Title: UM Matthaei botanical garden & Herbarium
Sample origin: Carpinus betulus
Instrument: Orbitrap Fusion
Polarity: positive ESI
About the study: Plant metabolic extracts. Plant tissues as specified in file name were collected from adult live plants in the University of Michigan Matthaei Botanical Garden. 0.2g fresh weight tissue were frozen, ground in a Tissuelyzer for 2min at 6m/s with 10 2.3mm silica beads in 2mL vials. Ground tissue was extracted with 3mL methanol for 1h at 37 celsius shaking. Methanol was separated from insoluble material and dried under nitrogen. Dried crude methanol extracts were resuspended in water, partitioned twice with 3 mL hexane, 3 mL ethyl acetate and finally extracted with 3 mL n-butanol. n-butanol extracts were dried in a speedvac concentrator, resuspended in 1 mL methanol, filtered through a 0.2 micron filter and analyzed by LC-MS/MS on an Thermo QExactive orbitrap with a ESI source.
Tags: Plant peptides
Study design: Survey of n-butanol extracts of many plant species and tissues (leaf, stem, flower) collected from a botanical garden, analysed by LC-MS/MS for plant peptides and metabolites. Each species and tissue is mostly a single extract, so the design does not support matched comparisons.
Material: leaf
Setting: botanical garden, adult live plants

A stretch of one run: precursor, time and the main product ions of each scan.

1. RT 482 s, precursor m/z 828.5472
{"mz": 81.0705, "i": 2} {"mz": 83.0864, "i": 2} {"mz": 97.0287, "i": 2} {"mz": 117.0696, "i": 2} {"mz": 121.0654, "i": 4} {"mz": 165.0552, "i": 12} {"mz": 183.0652, "i": 17} {"mz": 184.0736, "i": 9} {"mz": 243.0877, "i": 5} {"mz": 257.2281, "i": 2} {"mz": 314.3464, "i": 2} {"mz": 345.3152, "i": 13} {"mz": 411.0720, "i": 2} {"mz": 465.3719, "i": 4} {"mz": 483.3835, "i": 100} {"mz": 522.8513, "i": 2} {"mz": 543.4047, "i": 63} {"mz": 603.4182, "i": 2} {"mz": 645.4822, "i": 2} {"mz": 708.4135, "i": 3} {"mz": 780.3184, "i": 2} {"mz": 828.5386, "i": 7}

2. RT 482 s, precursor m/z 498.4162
{"mz": 137.0085, "i": 3} {"mz": 153.0035, "i": 17} {"mz": 155.0191, "i": 17} {"mz": 171.0141, "i": 100} {"mz": 178.0356, "i": 2} {"mz": 194.0302, "i": 4} {"mz": 221.1024, "i": 7} {"mz": 223.1182, "i": 15} {"mz": 239.1130, "i": 36} {"mz": 246.1345, "i": 1} {"mz": 262.1288, "i": 2} {"mz": 389.2892, "i": 1} {"mz": 391.3060, "i": 20} {"mz": 407.3009, "i": 3} {"mz": 414.3233, "i": 1} {"mz": 457.3897, "i": 3} {"mz": 475.4001, "i": 34}

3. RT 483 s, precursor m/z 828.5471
{"mz": 98.9078, "i": 2} {"mz": 109.1027, "i": 2} {"mz": 121.0651, "i": 3} {"mz": 165.0545, "i": 15} {"mz": 183.0654, "i": 14} {"mz": 184.0734, "i": 13} {"mz": 243.0854, "i": 3} {"mz": 275.0949, "i": 2} {"mz": 322.8760, "i": 2} {"mz": 345.3152, "i": 12} {"mz": 465.3711, "i": 4} {"mz": 483.3834, "i": 100} {"mz": 543.4045, "i": 60} {"mz": 828.5470, "i": 14}

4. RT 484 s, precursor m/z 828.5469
{"mz": 67.0549, "i": 2} {"mz": 67.0881, "i": 2} {"mz": 78.0143, "i": 2} {"mz": 83.0863, "i": 2} {"mz": 95.0863, "i": 2} {"mz": 97.1017, "i": 3} {"mz": 125.1179, "i": 3} {"mz": 153.9727, "i": 3} {"mz": 165.0549, "i": 15} {"mz": 183.0655, "i": 15} {"mz": 184.0741, "i": 11} {"mz": 198.9566, "i": 2} {"mz": 243.0871, "i": 3} {"mz": 345.3153, "i": 14} {"mz": 465.3711, "i": 3} {"mz": 483.3836, "i": 100} {"mz": 510.0942, "i": 3} {"mz": 522.3981, "i": 3} {"mz": 534.3690, "i": 3} {"mz": 543.4051, "i": 65} {"mz": 708.4143, "i": 4} {"mz": 828.5392, "i": 16}

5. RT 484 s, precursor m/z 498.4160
{"mz": 137.0085, "i": 3} {"mz": 153.0035, "i": 18} {"mz": 155.0191, "i": 17} {"mz": 171.0140, "i": 100} {"mz": 178.0354, "i": 1} {"mz": 194.0301, "i": 5} {"mz": 221.1024, "i": 7} {"mz": 223.1182, "i": 15} {"mz": 239.1130, "i": 37} {"mz": 246.1339, "i": 2} {"mz": 262.1291, "i": 2} {"mz": 389.2903, "i": 1} {"mz": 391.3058, "i": 21} {"mz": 407.3009, "i": 3} {"mz": 414.3237, "i": 1} {"mz": 457.3891, "i": 2} {"mz": 475.4001, "i": 34}

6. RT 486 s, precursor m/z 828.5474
{"mz": 69.0452, "i": 5} {"mz": 81.0707, "i": 4} {"mz": 140.9111, "i": 4} {"mz": 146.9823, "i": 4} {"mz": 165.0548, "i": 9} {"mz": 180.1367, "i": 4} {"mz": 183.0651, "i": 13} {"mz": 184.0736, "i": 20} {"mz": 236.7841, "i": 4} {"mz": 274.1218, "i": 4} {"mz": 308.8277, "i": 3} {"mz": 345.3163, "i": 11} {"mz": 409.1012, "i": 4} {"mz": 465.3733, "i": 6} {"mz": 466.2257, "i": 4} {"mz": 483.3194, "i": 7} {"mz": 483.3842, "i": 100} {"mz": 543.4048, "i": 62} {"mz": 708.4101, "i": 6} {"mz": 724.5325, "i": 5} {"mz": 747.7343, "i": 5} {"mz": 759.9044, "i": 4}

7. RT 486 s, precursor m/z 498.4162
{"mz": 137.0084, "i": 3} {"mz": 153.0035, "i": 18} {"mz": 155.0191, "i": 18} {"mz": 171.0140, "i": 100} {"mz": 178.0354, "i": 1} {"mz": 194.0301, "i": 5} {"mz": 221.1024, "i": 7} {"mz": 223.1181, "i": 16} {"mz": 239.1130, "i": 37} {"mz": 246.1341, "i": 2} {"mz": 262.1286, "i": 2} {"mz": 389.2896, "i": 1} {"mz": 391.3059, "i": 20} {"mz": 407.3009, "i": 3} {"mz": 414.3231, "i": 1} {"mz": 457.3901, "i": 2} {"mz": 475.4000, "i": 34}

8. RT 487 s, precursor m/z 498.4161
{"mz": 137.0085, "i": 3} {"mz": 153.0034, "i": 17} {"mz": 155.0191, "i": 18} {"mz": 171.0140, "i": 100} {"mz": 178.0354, "i": 2} {"mz": 194.0302, "i": 5} {"mz": 221.1024, "i": 8} {"mz": 223.1181, "i": 16} {"mz": 239.1130, "i": 39} {"mz": 246.1338, "i": 2} {"mz": 262.1288, "i": 2} {"mz": 389.2907, "i": 2} {"mz": 391.3058, "i": 22} {"mz": 407.3005, "i": 3} {"mz": 414.3221, "i": 1} {"mz": 457.3898, "i": 3} {"mz": 475.4000, "i": 38}

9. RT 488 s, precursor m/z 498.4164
{"mz": 137.0085, "i": 2} {"mz": 153.0035, "i": 18} {"mz": 155.0191, "i": 20} {"mz": 171.0141, "i": 100} {"mz": 178.0353, "i": 1} {"mz": 194.0300, "i": 5} {"mz": 221.1024, "i": 7} {"mz": 223.1181, "i": 15} {"mz": 239.1130, "i": 36} {"mz": 246.1336, "i": 2} {"mz": 262.1291, "i": 2} {"mz": 389.2903, "i": 2} {"mz": 391.3059, "i": 20} {"mz": 407.3015, "i": 2} {"mz": 414.3207, "i": 1} {"mz": 457.3886, "i": 3} {"mz": 475.4001, "i": 30}

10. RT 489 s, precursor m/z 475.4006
{"mz": 71.0864, "i": 2} {"mz": 82.9264, "i": 3} {"mz": 95.0858, "i": 3} {"mz": 121.1019, "i": 2} {"mz": 137.0091, "i": 4} {"mz": 139.0391, "i": 8} {"mz": 153.0033, "i": 19} {"mz": 155.0188, "i": 16} {"mz": 171.0141, "i": 100} {"mz": 181.8458, "i": 2} {"mz": 194.0315, "i": 4} {"mz": 197.2319, "i": 2} {"mz": 221.1024, "i": 8} {"mz": 223.1185, "i": 18} {"mz": 239.1130, "i": 39} {"mz": 239.9737, "i": 2} {"mz": 334.2223, "i": 3} {"mz": 391.3066, "i": 24} {"mz": 407.3025, "i": 3} {"mz": 414.3197, "i": 3} {"mz": 434.2963, "i": 3} {"mz": 475.4036, "i": 49}

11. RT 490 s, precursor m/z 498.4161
{"mz": 137.0087, "i": 3} {"mz": 153.0035, "i": 19} {"mz": 155.0191, "i": 18} {"mz": 171.0140, "i": 100} {"mz": 178.0351, "i": 2} {"mz": 194.0303, "i": 4} {"mz": 221.1024, "i": 7} {"mz": 223.1181, "i": 15} {"mz": 239.1130, "i": 35} {"mz": 246.1341, "i": 2} {"mz": 262.1290, "i": 2} {"mz": 389.2892, "i": 1} {"mz": 391.3059, "i": 20} {"mz": 407.3003, "i": 3} {"mz": 414.3228, "i": 1} {"mz": 457.3894, "i": 3} {"mz": 475.4000, "i": 31}

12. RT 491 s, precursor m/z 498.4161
{"mz": 137.0086, "i": 3} {"mz": 153.0034, "i": 18} {"mz": 155.0191, "i": 18} {"mz": 171.0140, "i": 100} {"mz": 178.0353, "i": 2} {"mz": 194.0301, "i": 5} {"mz": 221.1024, "i": 7} {"mz": 223.1181, "i": 15} {"mz": 239.1129, "i": 33} {"mz": 246.1348, "i": 2} {"mz": 262.1295, "i": 2} {"mz": 389.2914, "i": 1} {"mz": 391.3058, "i": 18} {"mz": 407.3003, "i": 2} {"mz": 414.3236, "i": 1} {"mz": 457.3889, "i": 2} {"mz": 475.3999, "i": 29}

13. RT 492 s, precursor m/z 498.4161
{"mz": 137.0088, "i": 2} {"mz": 153.0035, "i": 18} {"mz": 155.0191, "i": 19} {"mz": 171.0140, "i": 100} {"mz": 178.0353, "i": 2} {"mz": 194.0301, "i": 5} {"mz": 221.1023, "i": 7} {"mz": 223.1181, "i": 14} {"mz": 239.1130, "i": 35} {"mz": 246.1340, "i": 1} {"mz": 262.1294, "i": 2} {"mz": 389.2909, "i": 1} {"mz": 391.3059, "i": 19} {"mz": 407.3006, "i": 3} {"mz": 414.3216, "i": 1} {"mz": 457.3892, "i": 3} {"mz": 475.4000, "i": 33}

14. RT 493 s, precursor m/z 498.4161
{"mz": 137.0086, "i": 3} {"mz": 153.0035, "i": 17} {"mz": 155.0191, "i": 18} {"mz": 171.0141, "i": 100} {"mz": 178.0352, "i": 1} {"mz": 194.0301, "i": 5} {"mz": 221.1024, "i": 7} {"mz": 223.1181, "i": 14} {"mz": 239.1130, "i": 35} {"mz": 246.1337, "i": 2} {"mz": 262.1294, "i": 2} {"mz": 389.2885, "i": 2} {"mz": 391.3060, "i": 20} {"mz": 407.3008, "i": 3} {"mz": 414.3238, "i": 1} {"mz": 457.3890, "i": 3} {"mz": 475.4001, "i": 34}

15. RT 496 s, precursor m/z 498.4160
{"mz": 137.0085, "i": 2} {"mz": 153.0035, "i": 17} {"mz": 155.0191, "i": 18} {"mz": 171.0140, "i": 100} {"mz": 178.0352, "i": 1} {"mz": 194.0301, "i": 5} {"mz": 221.1024, "i": 7} {"mz": 223.1181, "i": 14} {"mz": 239.1130, "i": 35} {"mz": 246.1340, "i": 2} {"mz": 262.1289, "i": 2} {"mz": 389.2894, "i": 1} {"mz": 391.3059, "i": 18} {"mz": 407.3010, "i": 3} {"mz": 414.3221, "i": 1} {"mz": 457.3894, "i": 2} {"mz": 475.4001, "i": 30}

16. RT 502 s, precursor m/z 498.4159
{"mz": 104.1075, "i": 2} {"mz": 137.0085, "i": 3} {"mz": 153.0034, "i": 19} {"mz": 155.0191, "i": 19} {"mz": 171.0140, "i": 100} {"mz": 178.0346, "i": 2} {"mz": 184.0740, "i": 1} {"mz": 194.0299, "i": 5} {"mz": 221.1024, "i": 8} {"mz": 223.1181, "i": 22} {"mz": 239.1130, "i": 51} {"mz": 246.1342, "i": 2} {"mz": 262.1295, "i": 3} {"mz": 373.2942, "i": 1} {"mz": 389.2899, "i": 2} {"mz": 391.3058, "i": 34} {"mz": 407.3009, "i": 4} {"mz": 414.3225, "i": 2} {"mz": 457.3887, "i": 4} {"mz": 475.3999, "i": 78} {"mz": 498.4150, "i": 1}

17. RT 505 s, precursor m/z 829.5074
{"mz": 243.0835, "i": 5} {"mz": 315.1043, "i": 5} {"mz": 335.2572, "i": 5} {"mz": 425.1767, "i": 6} {"mz": 465.2472, "i": 5} {"mz": 505.2395, "i": 6} {"mz": 519.2932, "i": 70} {"mz": 533.2698, "i": 7} {"mz": 551.2808, "i": 11} {"mz": 591.3135, "i": 13} {"mz": 633.3664, "i": 9} {"mz": 647.3738, "i": 7} {"mz": 661.3944, "i": 12} {"mz": 701.4255, "i": 23} {"mz": 703.4030, "i": 100} {"mz": 741.4539, "i": 16} {"mz": 742.4619, "i": 10} {"mz": 743.4338, "i": 48} {"mz": 759.4634, "i": 6} {"mz": 783.4661, "i": 79} {"mz": 811.4940, "i": 18} {"mz": 829.5029, "i": 68}

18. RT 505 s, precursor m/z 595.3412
{"mz": 71.0498, "i": 2} {"mz": 79.0549, "i": 2} {"mz": 81.0705, "i": 2} {"mz": 93.0706, "i": 2} {"mz": 95.0862, "i": 2} {"mz": 99.0162, "i": 1} {"mz": 105.0702, "i": 2} {"mz": 109.1013, "i": 2} {"mz": 121.1012, "i": 2} {"mz": 127.0392, "i": 2} {"mz": 259.2044, "i": 1} {"mz": 309.1008, "i": 2} {"mz": 511.2723, "i": 39} {"mz": 513.2850, "i": 4} {"mz": 513.3525, "i": 9} {"mz": 529.2828, "i": 100} {"mz": 531.2961, "i": 35} {"mz": 531.3540, "i": 3} {"mz": 552.2974, "i": 5} {"mz": 554.2368, "i": 2} {"mz": 554.3165, "i": 6} {"mz": 572.3236, "i": 4}

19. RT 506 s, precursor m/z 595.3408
{"mz": 109.1025, "i": 3} {"mz": 117.0285, "i": 2} {"mz": 123.1180, "i": 3} {"mz": 150.1818, "i": 2} {"mz": 271.1700, "i": 2} {"mz": 321.6743, "i": 2} {"mz": 480.2170, "i": 3} {"mz": 495.2425, "i": 3} {"mz": 511.2712, "i": 35} {"mz": 513.2815, "i": 4} {"mz": 513.3470, "i": 18} {"mz": 529.2825, "i": 100} {"mz": 531.2939, "i": 27} {"mz": 531.3622, "i": 6} {"mz": 552.2997, "i": 4}

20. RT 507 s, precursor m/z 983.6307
{"mz": 184.0727, "i": 1} {"mz": 340.0979, "i": 1} {"mz": 341.1061, "i": 1} {"mz": 397.1689, "i": 12} {"mz": 415.1788, "i": 1} {"mz": 453.1964, "i": 1} {"mz": 527.2684, "i": 100} {"mz": 983.6271, "i": 16}

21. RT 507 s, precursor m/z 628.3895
{"mz": 95.0873, "i": 2} {"mz": 107.0871, "i": 1} {"mz": 109.1029, "i": 1} {"mz": 125.0963, "i": 2} {"mz": 137.1343, "i": 1} {"mz": 143.1068, "i": 7} {"mz": 205.1970, "i": 1} {"mz": 376.7535, "i": 2} {"mz": 385.7559, "i": 1} {"mz": 396.2435, "i": 3} {"mz": 425.3788, "i": 1} {"mz": 466.7852, "i": 3} {"mz": 527.3406, "i": 5} {"mz": 541.3568, "i": 10} {"mz": 545.3497, "i": 3} {"mz": 547.8130, "i": 2} {"mz": 559.3668, "i": 4} {"mz": 587.3621, "i": 100} {"mz": 605.3726, "i": 90} {"mz": 628.3870, "i": 18}

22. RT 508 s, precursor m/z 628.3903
{"mz": 91.1258, "i": 4} {"mz": 396.4748, "i": 6} {"mz": 414.1631, "i": 5} {"mz": 420.9677, "i": 5} {"mz": 466.7861, "i": 12} {"mz": 478.2904, "i": 6} {"mz": 498.1965, "i": 5} {"mz": 541.3568, "i": 5} {"mz": 545.3496, "i": 5} {"mz": 587.3622, "i": 91} {"mz": 597.4932, "i": 6} {"mz": 605.3721, "i": 100} {"mz": 628.3871, "i": 13}
